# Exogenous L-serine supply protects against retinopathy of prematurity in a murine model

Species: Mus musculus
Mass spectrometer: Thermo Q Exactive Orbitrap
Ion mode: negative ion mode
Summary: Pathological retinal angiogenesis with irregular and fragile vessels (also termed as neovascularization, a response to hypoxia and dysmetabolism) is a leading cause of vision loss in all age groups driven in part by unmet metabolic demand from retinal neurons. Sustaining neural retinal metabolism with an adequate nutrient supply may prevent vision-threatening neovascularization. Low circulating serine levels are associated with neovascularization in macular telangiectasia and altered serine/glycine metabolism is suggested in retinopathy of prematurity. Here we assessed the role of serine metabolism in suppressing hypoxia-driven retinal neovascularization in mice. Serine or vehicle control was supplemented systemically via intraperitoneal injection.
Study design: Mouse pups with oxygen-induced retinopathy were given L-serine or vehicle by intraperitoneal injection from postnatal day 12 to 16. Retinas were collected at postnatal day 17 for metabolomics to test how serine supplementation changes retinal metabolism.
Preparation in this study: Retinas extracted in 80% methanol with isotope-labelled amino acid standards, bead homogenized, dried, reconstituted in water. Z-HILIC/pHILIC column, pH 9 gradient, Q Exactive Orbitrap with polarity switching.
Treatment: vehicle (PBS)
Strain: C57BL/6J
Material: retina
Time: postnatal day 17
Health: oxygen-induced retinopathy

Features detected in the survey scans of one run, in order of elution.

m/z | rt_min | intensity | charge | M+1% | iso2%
238.108 | 3.88 | 2.7e4 | - | - | -
246.098 | 3.88 | 2.6e4 | - | - | -
254.115 | 3.88 | 2.6e4 | - | - | -
256.094 | 3.88 | 2.5e4 | - | - | -
162.029 | 3.88 | 2.5e4 | - | - | -
110.071 | 3.88 | 2.4e4 | - | - | -
294.110 | 3.88 | 2.4e4 | - | - | -
268.094 | 3.88 | 2.4e4 | - | - | -
235.072 | 3.88 | 2.3e4 | - | - | -
281.114 | 3.88 | 2.3e4 | - | - | -
239.067 | 3.88 | 2.3e4 | - | - | -
129.032 | 3.88 | 2.1e4 | - | - | -
123.038 | 3.88 | 1.9e4 | - | - | -
226.091 | 3.88 | 1.9e4 | - | - | -
462.223 | 3.88 | 1.7e4 | - | - | -
271.130 | 3.88 | 1.7e4 | - | - | -
185.065 | 3.88 | 1.7e4 | - | - | -
211.080 | 3.88 | 1.7e4 | - | - | -
153.077 | 3.88 | 1.7e4 | - | - | -
120.031 | 3.88 | 1.6e4 | - | - | -
186.085 | 3.88 | 1.6e4 | - | - | -
206.103 | 3.88 | 1.4e4 | - | - | -
257.238 | 3.90 | 1.3e4 | - | - | -
105.032 | 3.92 | 1.9e4 | - | - | -
150.049 | 3.92 | 1.3e4 | - | - | -
196.865 | 3.94 | 1.5e4 | - | - | -
131.070 | 3.96 | 4.6e4 | - | - | -
74.989 | 3.96 | 2.5e4 | - | - | -
84.559 | 3.96 | 1.9e4 | - | - | -
91.013 | 3.96 | 1.3e4 | - | - | -
185.057 | 3.98 | 2.3e4 | - | - | -
163.069 | 3.98 | 2.1e4 | - | - | -
149.034 | 3.98 | 2.1e4 | - | - | -
93.027 | 3.98 | 2.0e4 | - | - | -
156.939 | 3.98 | 1.9e4 | - | - | -
153.065 | 3.98 | 1.8e4 | - | - | -
109.050 | 3.98 | 1.7e4 | - | - | -
189.040 | 3.98 | 1.3e4 | - | - | -
197.968 | 4.00 | 6.2e4 | - | - | -
716.521 | 4.00 | 2.4e4 | - | - | -
234.098 | 4.00 | 2.3e4 | - | - | -
327.232 | 4.00 | 2.2e4 | - | - | -
188.110 | 4.00 | 2.0e4 | - | - | -
791.589 | 4.00 | 1.8e4 | - | - | -
96.019 | 4.00 | 1.5e4 | - | - | -
203.867 | 4.03 | 2.2e4 | - | - | -
128.016 | 4.03 | 2.0e4 | - | - | -
867.555 | 4.03 | 1.9e4 | - | - | -
744.552 | 4.03 | 1.4e4 | - | - | -
93.000 | 4.03 | 1.4e4 | - | - | -
92.020 | 4.05 | 2.2e4 | - | - | -
96.983 | 4.05 | 1.7e4 | - | - | -
174.085 | 4.07 | 2.3e4 | - | - | -
236.077 | 4.07 | 2.1e4 | - | - | -
203.067 | 4.07 | 1.9e4 | - | - | -
110.023 | 4.07 | 1.8e4 | - | - | -
263.104 | 4.07 | 1.8e4 | - | - | -
83.043 | 4.07 | 1.7e4 | - | - | -
178.097 | 4.07 | 1.6e4 | - | - | -
69.904 | 4.07 | 1.6e4 | - | - | -
162.053 | 4.07 | 1.4e4 | - | - | -
574.236 | 4.07 | 1.3e4 | - | - | -
121.003 | 4.07 | 1.2e4 | - | - | -
107.055 | 4.09 | 6.1e4 | - | - | -
160.024 | 4.09 | 5.1e4 | - | - | -
217.108 | 4.09 | 2.3e4 | - | - | -
115.050 | 4.09 | 2.1e4 | - | - | -
136.862 | 4.09 | 1.9e4 | - | - | -
115.039 | 4.09 | 1.6e4 | - | - | -
280.094 | 4.09 | 1.3e4 | - | - | -
160.086 | 4.11 | 2.3e4 | - | - | -
188.064 | 4.13 | 1.4e4 | - | - | -
212.001 | 4.20 | 5.8e4 | - | - | -
83.010 | 4.20 | 1.8e4 | - | - | -
233.153 | 4.20 | 1.5e4 | - | - | -
221.853 | 4.20 | 1.5e4 | - | - | -
117.044 | 4.22 | 5.3e4 | - | - | -
111.038 | 4.22 | 1.8e4 | - | - | -
83.037 | 4.22 | 1.8e4 | - | - | -
156.030 | 4.22 | 1.3e4 | - | - | -
107.055 | 4.24 | 4.9e4 | - | - | -
102.008 | 4.24 | 1.4e4 | - | - | -
126.066 | 4.24 | 1.4e4 | - | - | -
88.473 | 4.24 | 1.2e4 | - | - | -
226.108 | 4.28 | 2.9e4 | - | - | -
280.094 | 4.28 | 1.8e4 | - | - | -
203.075 | 4.28 | 1.7e4 | - | - | -
132.083 | 4.28 | 1.6e4 | - | - | -
197.057 | 4.30 | 4.3e4 | - | - | -
214.108 | 4.30 | 3.5e4 | - | - | -
226.083 | 4.30 | 3.3e4 | - | - | -
751.545 | 4.30 | 3.1e4 | - | - | -
215.104 | 4.30 | 2.8e4 | - | - | -
181.972 | 4.30 | 2.1e4 | - | - | -
166.097 | 4.30 | 1.6e4 | - | - | -
185.065 | 4.30 | 1.5e4 | - | - | -
242.078 | 4.30 | 1.5e4 | - | - | -
280.130 | 4.30 | 1.4e4 | - | - | -
75.007 | 4.30 | 1.4e4 | - | - | -
122.054 | 4.32 | 3.7e4 | - | - | -
